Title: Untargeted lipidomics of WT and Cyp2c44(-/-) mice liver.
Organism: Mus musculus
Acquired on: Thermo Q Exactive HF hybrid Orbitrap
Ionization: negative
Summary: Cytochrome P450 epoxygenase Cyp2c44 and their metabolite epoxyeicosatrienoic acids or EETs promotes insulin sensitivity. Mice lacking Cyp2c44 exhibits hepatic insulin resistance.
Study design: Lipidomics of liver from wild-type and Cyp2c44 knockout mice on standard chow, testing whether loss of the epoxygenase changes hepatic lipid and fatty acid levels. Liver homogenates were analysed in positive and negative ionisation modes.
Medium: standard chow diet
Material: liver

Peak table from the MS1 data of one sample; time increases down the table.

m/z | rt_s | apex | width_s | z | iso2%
688.492 | 516 | 1.3e6 | 4 | 1 | -
760.514 | 516 | 1.1e6 | 4 | - | -
838.597 | 516 | 9.3e5 | 5 | 1 | -
219.649 | 516 | 3.7e5 | 5 | - | -
202.634 | 516 | 2.9e5 | 6 | - | -
215.389 | 516 | 2.3e5 | 4 | - | -
219.656 | 516 | 2.3e5 | 5 | - | -
1582.115 | 516 | 2.1e5 | 4 | - | -
219.900 | 516 | 2.0e5 | 5 | - | -
202.639 | 516 | 1.6e5 | 5 | - | -
215.395 | 516 | 1.4e5 | 4 | - | -
219.906 | 516 | 1.1e5 | 5 | - | -
873.550 | 517 | 9.2e5 | 4 | 1 | -
824.546 | 517 | 8.7e5 | 7 | - | -
812.582 | 517 | 7.9e5 | 5 | 1 | -
591.572 | 517 | 7.4e5 | 5 | 1 | -
621.582 | 517 | 6.3e5 | 4 | 1 | -
672.524 | 517 | 5.9e5 | 4 | 1 | -
659.512 | 517 | 4.4e5 | 3 | - | -
796.552 | 517 | 2.8e5 | 4 | 1 | 50
820.547 | 517 | 2.0e5 | 7 | - | -
740.891 | 517 | 1.6e5 | 4 | - | -
822.566 | 517 | 1.5e5 | 5 | - | -
769.801 | 517 | 1.4e5 | 6 | - | -
749.581 | 518 | 1.2e6 | 4 | 1 | -
1457.042 | 518 | 1.1e6 | 4 | - | -
1480.038 | 518 | 1.1e6 | 4 | 1 | 88
221.892 | 518 | 9.1e5 | 4 | - | -
826.564 | 518 | 7.7e5 | 5 | 1 | -
221.899 | 518 | 6.0e5 | 7 | - | -
1506.051 | 518 | 5.9e5 | 8 | 1 | -
222.143 | 518 | 4.8e5 | 4 | - | -
808.549 | 518 | 3.1e5 | 5 | - | -
300.963 | 518 | 3.0e5 | 13 | - | -
222.150 | 518 | 2.9e5 | 4 | - | -
866.594 | 518 | 2.9e5 | 9 | - | -
1512.107 | 518 | 2.9e5 | 7 | 1 | -
1537.103 | 518 | 2.8e5 | 4 | - | -
1484.060 | 518 | 2.8e5 | 4 | - | -
600.522 | 518 | 2.7e5 | 4 | - | -
1464.036 | 518 | 2.6e5 | 5 | - | -
1490.053 | 518 | 2.2e5 | 4 | - | -
1499.093 | 518 | 2.0e5 | 4 | - | -
719.657 | 518 | 1.8e5 | 4 | - | -
735.515 | 518 | 1.8e5 | 4 | - | -
924.587 | 518 | 1.5e5 | 4 | - | -
1524.102 | 519 | 1.4e6 | 4 | 1 | 54
788.581 | 519 | 1.1e6 | 3 | - | -
892.608 | 519 | 9.0e5 | 7 | 1 | -
814.597 | 519 | 4.7e5 | 4 | - | -
906.621 | 519 | 3.4e5 | 4 | 1 | -
874.601 | 519 | 1.2e5 | 4 | - | -
1474.084 | 519 | 1.1e5 | 5 | - | -
213.649 | 520 | 7.0e5 | 3 | - | -
1558.123 | 520 | 4.6e5 | 5 | 1 | -
213.656 | 520 | 4.3e5 | 3 | - | -
213.900 | 520 | 3.6e5 | 3 | - | -
1563.121 | 520 | 2.8e5 | 5 | - | -
751.534 | 520 | 2.2e5 | 4 | - | -
846.564 | 520 | 1.6e5 | 6 | - | -
1588.150 | 521 | 3.5e5 | 5 | 1 | -
1508.108 | 521 | 2.5e5 | 4 | 1 | 60
1534.116 | 521 | 2.4e5 | 4 | - | -
1500.100 | 521 | 2.4e5 | 10 | 1 | -
1538.139 | 523 | 1.2e6 | 4 | 1 | 46
201.145 | 523 | 6.0e5 | 5 | 2 | -
1482.092 | 523 | 4.4e5 | 5 | 1 | 46
201.151 | 523 | 3.6e5 | 5 | 2 | -
201.396 | 523 | 2.9e5 | 5 | - | -
872.562 | 523 | 2.3e5 | 5 | 1 | -
862.597 | 523 | 1.7e5 | 6 | - | -
201.402 | 523 | 1.7e5 | 5 | - | -
1515.059 | 523 | 1.5e5 | 9 | - | -
812.544 | 524 | 1.2e6 | 7 | 1 | -
1590.168 | 525 | 1.3e6 | 6 | 1 | 50
1582.085 | 525 | 1.3e6 | 5 | 1 | 57
862.562 | 525 | 3.9e5 | 7 | - | -
838.559 | 526 | 1.3e6 | 6 | 1 | -
728.524 | 526 | 1.3e6 | 5 | 1 | 9
698.514 | 526 | 1.2e6 | 5 | - | -
724.526 | 526 | 9.6e5 | 13 | 1 | -
810.566 | 526 | 5.3e5 | 5 | - | -
207.649 | 526 | 5.2e5 | 5 | - | -
1527.120 | 526 | 3.5e5 | 6 | - | -
207.655 | 526 | 3.4e5 | 5 | - | -
898.583 | 526 | 3.3e5 | 5 | - | -
864.614 | 526 | 3.1e5 | 5 | - | -
207.900 | 526 | 2.5e5 | 5 | - | -
827.626 | 526 | 2.0e5 | 5 | - | -
207.906 | 526 | 1.7e5 | 5 | - | -
1458.068 | 526 | 1.1e5 | 8 | - | -
863.566 | 527 | 1.3e6 | 5 | 1 | -
1304.051 | 527 | 1.1e6 | 3 | 1 | -
1558.088 | 527 | 1.0e6 | 5 | 1 | -
608.526 | 527 | 1.0e6 | 6 | 1 | -
880.609 | 527 | 9.1e5 | 5 | 1 | -
1498.137 | 527 | 7.2e5 | 5 | 1 | -
837.551 | 527 | 7.1e5 | 5 | - | -
650.497 | 527 | 5.1e5 | 5 | - | -
572.481 | 527 | 3.8e5 | 3 | - | -
801.612 | 527 | 3.3e5 | 6 | 1 | -
1434.064 | 527 | 3.0e5 | 4 | 1 | -
762.544 | 527 | 2.5e5 | 6 | - | -
755.541 | 527 | 1.5e5 | 6 | - | -
853.640 | 527 | 1.2e5 | 6 | - | -
736.529 | 528 | 5.7e5 | 7 | - | -
214.153 | 528 | 1.2e5 | 6 | - | -
1484.072 | 530 | 1.4e6 | 5 | - | -
888.625 | 530 | 5.9e5 | 5 | - | -
801.564 | 530 | 3.6e5 | 7 | - | -
1159.720 | 530 | 3.6e5 | 6 | 1 | -
1541.134 | 530 | 3.0e5 | 6 | - | -
1572.104 | 530 | 2.4e5 | 3 | - | -
800.562 | 530 | 2.1e5 | 5 | - | -
838.598 | 530 | 1.5e5 | 6 | - | -
1492.076 | 530 | 1.5e5 | 6 | 1 | -
1574.121 | 530 | 1.4e5 | 7 | - | -
700.556 | 530 | 1.2e5 | 4 | - | -
704.666 | 530 | 1.1e5 | 6 | - | -
630.514 | 530 | 1.1e5 | 8 | - | -
1460.072 | 531 | 9.6e5 | 5 | - | -
814.561 | 531 | 8.4e5 | 6 | 1 | -
1518.088 | 531 | 7.9e5 | 5 | 1 | -
690.508 | 531 | 7.2e5 | 5 | 1 | -
915.595 | 531 | 6.6e5 | 9 | 1 | 24
737.534 | 531 | 4.6e5 | 9 | - | -
1454.875 | 531 | 3.0e5 | 5 | 1 | -
878.595 | 531 | 2.5e5 | 8 | - | -
863.613 | 531 | 1.2e5 | 5 | - | -
762.568 | 532 | 1.2e6 | 4 | - | -
840.614 | 532 | 9.5e5 | 5 | 1 | -
1516.134 | 532 | 3.1e5 | 5 | - | -
1545.105 | 532 | 3.0e5 | 6 | - | -
631.603 | 532 | 1.3e5 | 5 | - | -
777.612 | 533 | 1.4e6 | 5 | 1 | -
908.638 | 533 | 1.2e6 | 6 | 1 | -
1520.105 | 533 | 1.2e6 | 5 | 1 | 52
1494.092 | 533 | 1.1e6 | 5 | 1 | 54
663.630 | 533 | 8.9e5 | 6 | 1 | 11
815.631 | 533 | 7.9e5 | 5 | - | -
840.575 | 533 | 6.2e5 | 6 | 1 | -
1524.102 | 533 | 6.1e5 | 5 | - | -
1211.752 | 533 | 6.1e5 | 5 | 1 | -
1546.118 | 533 | 4.9e5 | 5 | 1 | 64
1562.114 | 533 | 4.3e5 | 5 | 1 | -
1551.117 | 533 | 4.2e5 | 4 | - | -
1568.168 | 533 | 2.9e5 | 8 | 1 | -
712.530 | 533 | 2.8e5 | 5 | - | -
810.602 | 533 | 2.8e5 | 5 | - | -
1529.128 | 533 | 2.7e5 | 8 | 1 | -
763.284 | 533 | 1.9e5 | 7 | - | -
509.494 | 533 | 1.9e5 | 11 | 1 | -
619.604 | 533 | 1.8e5 | 6 | - | -
687.520 | 533 | 1.1e5 | 8 | - | -
816.613 | 534 | 1.4e6 | 4 | 1 | -
802.562 | 534 | 1.1e6 | 5 | 1 | -
620.526 | 534 | 6.6e5 | 4 | - | -
1468.891 | 534 | 4.5e5 | 3 | 1 | -
628.552 | 534 | 4.4e5 | 6 | 1 | -
761.704 | 534 | 4.2e5 | 7 | 1 | -
1571.125 | 534 | 3.4e5 | 3 | - | -
1588.149 | 534 | 3.1e5 | 3 | - | -
1590.163 | 534 | 2.1e5 | 4 | - | -
828.576 | 534 | 2.0e5 | 4 | - | -
866.631 | 534 | 1.1e5 | 10 | - | -
677.646 | 535 | 8.9e5 | 4 | 1 | -
1556.165 | 535 | 6.3e5 | 5 | 1 | 55
1582.179 | 535 | 5.1e5 | 7 | 1 | 64
1489.143 | 535 | 3.8e5 | 6 | 1 | -
622.541 | 535 | 3.4e5 | 6 | - | -
891.594 | 535 | 3.3e5 | 7 | - | -
1541.169 | 535 | 3.3e5 | 4 | - | -
1565.167 | 535 | 2.7e5 | 5 | - | -
941.614 | 535 | 2.4e5 | 5 | - | -
739.551 | 535 | 2.2e5 | 10 | - | -
738.545 | 535 | 2.2e5 | 10 | - | -
747.688 | 535 | 2.0e5 | 10 | 1 | -
704.524 | 535 | 1.9e5 | 4 | - | -
1451.131 | 536 | 1.1e6 | 4 | 1 | -
208.153 | 536 | 5.8e5 | 4 | - | -
1595.203 | 536 | 5.3e5 | 4 | - | -
900.595 | 536 | 4.3e5 | 4 | - | -
1515.160 | 536 | 3.9e5 | 4 | - | -
208.159 | 536 | 3.9e5 | 4 | - | -
892.602 | 536 | 3.7e5 | 4 | 1 | -
208.404 | 536 | 3.0e5 | 4 | - | -
614.520 | 536 | 2.1e5 | 4 | - | -
1046.725 | 536 | 1.7e5 | 4 | - | -
866.589 | 538 | 8.6e5 | 5 | 1 | -
1425.115 | 538 | 7.7e5 | 4 | 1 | -
790.577 | 538 | 6.0e5 | 3 | - | -
865.580 | 538 | 6.0e5 | 6 | - | -
1477.144 | 538 | 2.6e5 | 4 | - | -
653.492 | 538 | 2.5e5 | 4 | - | -
887.644 | 538 | 1.5e5 | 9 | - | -
1387.076 | 538 | 1.3e5 | 8 | - | -
868.605 | 539 | 4.8e5 | 4 | - | -
1161.736 | 539 | 4.7e5 | 6 | 1 | -
834.530 | 539 | 2.7e5 | 20 | 1 | -
1579.217 | 539 | 2.5e5 | 7 | - | -
